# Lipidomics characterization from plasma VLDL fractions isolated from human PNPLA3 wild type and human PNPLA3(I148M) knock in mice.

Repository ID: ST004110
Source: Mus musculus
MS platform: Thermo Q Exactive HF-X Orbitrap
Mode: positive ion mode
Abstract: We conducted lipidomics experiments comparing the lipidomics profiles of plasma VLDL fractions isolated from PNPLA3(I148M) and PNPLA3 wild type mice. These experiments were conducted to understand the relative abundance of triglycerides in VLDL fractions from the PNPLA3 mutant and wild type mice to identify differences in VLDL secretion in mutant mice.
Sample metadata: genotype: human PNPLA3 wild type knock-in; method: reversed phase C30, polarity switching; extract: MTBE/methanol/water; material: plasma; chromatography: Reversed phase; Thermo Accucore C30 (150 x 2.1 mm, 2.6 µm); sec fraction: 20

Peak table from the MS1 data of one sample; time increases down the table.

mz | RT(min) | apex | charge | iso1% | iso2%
228.1457 | 16.25 | 1.2e5 | - | - | -
295.2244 | 16.28 | 1.5e5 | - | - | -
327.2019 | 16.28 | 1.4e5 | - | - | -
340.3323 | 16.28 | 1.2e5 | - | - | -
246.1203 | 16.28 | 1.2e5 | - | - | -
585.4776 | 16.30 | 1.3e5 | - | - | -
429.3189 | 16.31 | 1.3e5 | - | - | -
293.2087 | 16.32 | 1.5e5 | - | - | -
235.1915 | 16.32 | 1.3e5 | - | - | -
338.2175 | 16.32 | 1.2e5 | - | - | -
384.3473 | 16.34 | 2.0e5 | - | - | -
252.1448 | 16.34 | 1.7e5 | - | - | -
409.3718 | 16.34 | 1.2e5 | - | - | -
712.6093 | 16.36 | 5.0e5 | - | - | -
257.1723 | 16.36 | 1.8e5 | - | - | -
220.9346 | 16.36 | 1.6e5 | - | - | -
240.1706 | 16.36 | 1.2e5 | - | - | -
209.1648 | 16.37 | 1.3e5 | - | - | -
223.0700 | 16.37 | 1.2e5 | - | - | -
717.5641 | 16.39 | 3.6e5 | 1 | 53 | -
309.1674 | 16.39 | 1.3e5 | - | - | -
799.6693 | 16.40 | 2.7e5 | 1 | 63 | -
713.6131 | 16.40 | 2.1e5 | - | - | -
420.3320 | 16.40 | 1.5e5 | - | - | -
222.1348 | 16.42 | 1.3e5 | - | - | -
606.5097 | 16.44 | 3.2e5 | - | - | -
275.1170 | 16.44 | 1.2e5 | - | - | -
790.5892 | 16.44 | 1.2e5 | - | - | -
369.3513 | 16.46 | 3.1e5 | - | - | -
1000.9021 | 16.46 | 1.4e5 | - | - | -
611.4652 | 16.46 | 1.2e5 | - | - | -
378.3211 | 16.46 | 1.2e5 | - | - | -
335.2191 | 16.47 | 1.3e5 | - | - | -
264.1811 | 16.47 | 1.2e5 | - | - | -
760.5809 | 16.47 | 1.2e5 | - | - | -
505.5096 | 16.49 | 6.2e5 | - | - | -
506.4727 | 16.49 | 3.5e5 | 1 | 53 | -
588.5565 | 16.49 | 2.7e5 | - | - | -
452.3583 | 16.49 | 1.5e5 | - | - | -
331.2091 | 16.49 | 1.4e5 | - | - | -
747.5237 | 16.50 | 1.2e5 | - | - | -
240.1531 | 16.52 | 1.4e5 | - | - | -
409.2550 | 16.53 | 1.2e5 | - | - | -
246.1014 | 16.55 | 6.2e5 | - | - | -
277.0693 | 16.55 | 1.3e5 | - | - | -
648.5720 | 16.56 | 4.1e5 | 1 | 40 | -
241.0696 | 16.56 | 1.4e5 | - | - | -
585.4773 | 16.56 | 1.3e5 | - | - | -
219.0859 | 16.56 | 1.2e5 | - | - | -
506.5132 | 16.58 | 2.0e5 | - | - | -
665.5996 | 16.58 | 1.5e5 | - | - | -
256.0869 | 16.58 | 1.2e5 | - | - | -
726.6115 | 16.61 | 1.2e5 | - | - | -
271.1765 | 16.62 | 1.3e5 | - | - | -
266.1476 | 16.62 | 1.3e5 | - | - | -
229.1047 | 16.64 | 1.5e5 | - | - | -
610.5199 | 16.65 | 1.9e5 | - | - | -
748.5215 | 16.65 | 1.3e5 | - | - | -
216.1457 | 16.65 | 1.3e5 | - | - | -
248.1867 | 16.65 | 1.2e5 | - | - | -
294.2278 | 16.65 | 1.2e5 | - | - | -
612.5568 | 16.67 | 1.6e5 | - | - | -
373.1832 | 16.67 | 1.2e5 | - | - | -
513.4198 | 16.68 | 1.5e5 | - | - | -
293.1722 | 16.68 | 1.4e5 | - | - | -
531.5249 | 16.68 | 1.2e5 | - | - | -
508.4915 | 16.70 | 1.4e5 | - | - | -
494.4763 | 16.70 | 1.4e5 | - | - | -
281.1600 | 16.70 | 1.2e5 | - | - | -
638.5725 | 16.71 | 3.7e5 | 1 | 47 | -
207.1493 | 16.71 | 1.2e5 | - | - | -
769.5959 | 16.73 | 3.4e5 | 1 | 50 | -
790.6515 | 16.73 | 1.8e5 | - | - | -
244.1405 | 16.73 | 1.7e5 | - | - | -
601.4723 | 16.74 | 1.4e5 | - | - | -
268.1021 | 16.74 | 1.4e5 | - | - | -
764.6406 | 16.75 | 3.8e5 | 1 | 51 | -
527.4352 | 16.75 | 3.2e5 | - | - | -
795.6113 | 16.75 | 1.6e5 | - | - | -
204.1239 | 16.77 | 1.4e5 | - | - | -
489.4785 | 16.77 | 1.3e5 | - | - | -
476.3069 | 16.78 | 1.3e5 | - | - | -
689.6437 | 16.78 | 1.3e5 | - | - | -
203.1503 | 16.78 | 1.2e5 | - | - | -
716.5524 | 16.80 | 1.4e5 | - | - | -
240.1705 | 16.80 | 1.2e5 | - | - | -
256.0870 | 16.81 | 1.4e5 | - | - | -
373.1833 | 16.81 | 1.2e5 | - | - | -
265.0035 | 16.83 | 1.7e5 | - | - | -
279.1575 | 16.84 | 1.3e5 | - | - | -
302.3054 | 16.84 | 1.2e5 | - | - | -
323.1454 | 16.86 | 1.5e5 | - | - | -
806.6064 | 16.86 | 1.4e5 | - | - | -
222.1714 | 16.86 | 1.3e5 | - | - | -
425.2874 | 16.89 | 2.3e5 | - | - | -
270.1560 | 16.89 | 1.3e5 | - | - | -
265.1325 | 16.89 | 1.2e5 | - | - | -
277.2020 | 16.90 | 1.3e5 | - | - | -
215.1755 | 16.90 | 1.2e5 | - | - | -
378.3211 | 16.90 | 1.2e5 | - | - | -
263.1494 | 16.92 | 1.3e5 | - | - | -
429.3189 | 16.92 | 1.2e5 | - | - | -
341.1570 | 16.92 | 1.2e5 | - | - | -
263.1866 | 16.93 | 1.3e5 | - | - | -
606.6019 | 16.95 | 1.3e5 | - | - | -
224.9289 | 16.95 | 1.3e5 | - | - | -
311.1447 | 16.96 | 1.3e5 | - | - | -
365.1923 | 16.96 | 1.3e5 | - | - | -
726.6120 | 16.96 | 1.2e5 | - | - | -
430.3642 | 16.96 | 1.2e5 | - | - | -
592.5677 | 16.96 | 1.2e5 | - | - | -
210.1796 | 16.97 | 2.0e5 | - | - | -
381.1495 | 16.97 | 1.5e5 | - | - | -
264.1812 | 16.97 | 1.2e5 | - | - | -
321.2643 | 16.97 | 1.2e5 | - | - | -
220.9346 | 16.99 | 1.4e5 | - | - | -
933.2713 | 16.99 | 1.4e5 | - | - | -
1071.9397 | 16.99 | 1.4e5 | - | - | -
740.5778 | 17.02 | 1.2e5 | - | - | -
335.2190 | 17.02 | 1.2e5 | - | - | -
835.6671 | 17.03 | 1.3e5 | - | - | -
228.1456 | 17.03 | 1.2e5 | - | - | -
219.0860 | 17.05 | 1.3e5 | - | - | -
552.4780 | 17.09 | 4.6e5 | 1 | 40 | -
288.9219 | 17.09 | 2.3e5 | - | - | -
665.5997 | 17.09 | 1.6e5 | - | - | -
364.3055 | 17.09 | 1.3e5 | - | - | -
339.2140 | 17.09 | 1.3e5 | - | - | -
558.4886 | 17.11 | 5.1e5 | 1 | 44 | -
729.6883 | 17.11 | 3.0e5 | 1 | 54 | -
754.6956 | 17.11 | 1.8e5 | - | - | -
392.2879 | 17.11 | 1.4e5 | - | - | -
429.3189 | 17.11 | 1.4e5 | - | - | -
728.6792 | 17.11 | 1.4e5 | - | - | -
409.1985 | 17.11 | 1.2e5 | - | - | -
563.4439 | 17.12 | 6.2e5 | 1 | 46 | -
939.8495 | 17.12 | 4.4e5 | 1 | 69 | -
961.8321 | 17.12 | 3.5e5 | 1 | 69 | -
782.6065 | 17.12 | 1.5e5 | - | - | -
747.5237 | 17.12 | 1.5e5 | - | - | -
366.1395 | 17.12 | 1.4e5 | - | - | -
390.2981 | 17.12 | 1.3e5 | - | - | -
601.4722 | 17.12 | 1.2e5 | - | - | -
291.2537 | 17.15 | 1.5e5 | - | - | -
549.4851 | 17.18 | 2.5e5 | - | - | -
224.1502 | 17.18 | 1.5e5 | - | - | -
497.4248 | 17.18 | 1.5e5 | - | - | -
203.1504 | 17.18 | 1.4e5 | - | - | -
723.5148 | 17.18 | 1.4e5 | - | - | -
331.2091 | 17.18 | 1.3e5 | - | - | -
282.1175 | 17.18 | 1.2e5 | - | - | -
288.2179 | 17.18 | 1.2e5 | - | - | -
222.1349 | 17.20 | 1.3e5 | - | - | -
305.0293 | 17.21 | 1.3e5 | - | - | -
248.1868 | 17.23 | 1.3e5 | - | - | -
212.1759 | 17.24 | 1.5e5 | - | - | -
242.0349 | 17.24 | 1.4e5 | - | - | -
254.1610 | 17.26 | 1.7e5 | - | - | -
251.2230 | 17.26 | 1.5e5 | - | - | -
267.1930 | 17.26 | 1.4e5 | - | - | -
430.3645 | 17.26 | 1.3e5 | - | - | -
577.5685 | 17.27 | 4.1e5 | - | - | -
637.6250 | 17.27 | 1.6e5 | - | - | -
251.1254 | 17.27 | 1.4e5 | - | - | -
333.2399 | 17.27 | 1.4e5 | - | - | -
541.4511 | 17.27 | 1.3e5 | - | - | -
201.1235 | 17.27 | 1.2e5 | - | - | -
667.6629 | 17.27 | 1.2e5 | - | - | -
281.1601 | 17.27 | 1.2e5 | - | - | -
209.1649 | 17.29 | 1.7e5 | - | - | -
306.0313 | 17.29 | 1.5e5 | - | - | -
432.2384 | 17.29 | 1.2e5 | - | - | -
297.2035 | 17.30 | 1.4e5 | - | - | -
679.6353 | 17.32 | 1.4e5 | - | - | -
261.1963 | 17.32 | 1.3e5 | - | - | -
592.5680 | 17.33 | 1.3e5 | - | - | -
343.2458 | 17.33 | 1.3e5 | - | - | -
409.1984 | 17.35 | 1.3e5 | - | - | -
323.2190 | 17.36 | 1.4e5 | - | - | -
761.6724 | 17.36 | 1.2e5 | - | - | -
307.0315 | 17.36 | 1.2e5 | - | - | -
668.6182 | 17.36 | 1.2e5 | - | - | -
230.1239 | 17.37 | 4.0e5 | - | - | -
456.4205 | 17.37 | 2.0e5 | - | - | -
437.1934 | 17.37 | 1.5e5 | - | - | -
217.1197 | 17.37 | 1.3e5 | - | - | -
302.2338 | 17.37 | 1.2e5 | - | - | -
341.1933 | 17.39 | 2.0e5 | - | - | -
732.5477 | 17.39 | 1.7e5 | - | - | -
281.1722 | 17.39 | 1.7e5 | - | - | -
770.6905 | 17.39 | 1.7e5 | - | - | -
246.1204 | 17.39 | 1.4e5 | - | - | -
341.1571 | 17.39 | 1.3e5 | - | - | -
378.3211 | 17.39 | 1.3e5 | - | - | -
413.3238 | 17.39 | 1.3e5 | - | - | -
340.3325 | 17.39 | 1.2e5 | - | - | -
214.0500 | 17.40 | 2.1e5 | - | - | -
255.1450 | 17.40 | 1.5e5 | - | - | -
264.1811 | 17.40 | 1.2e5 | - | - | -
279.1577 | 17.40 | 1.2e5 | - | - | -
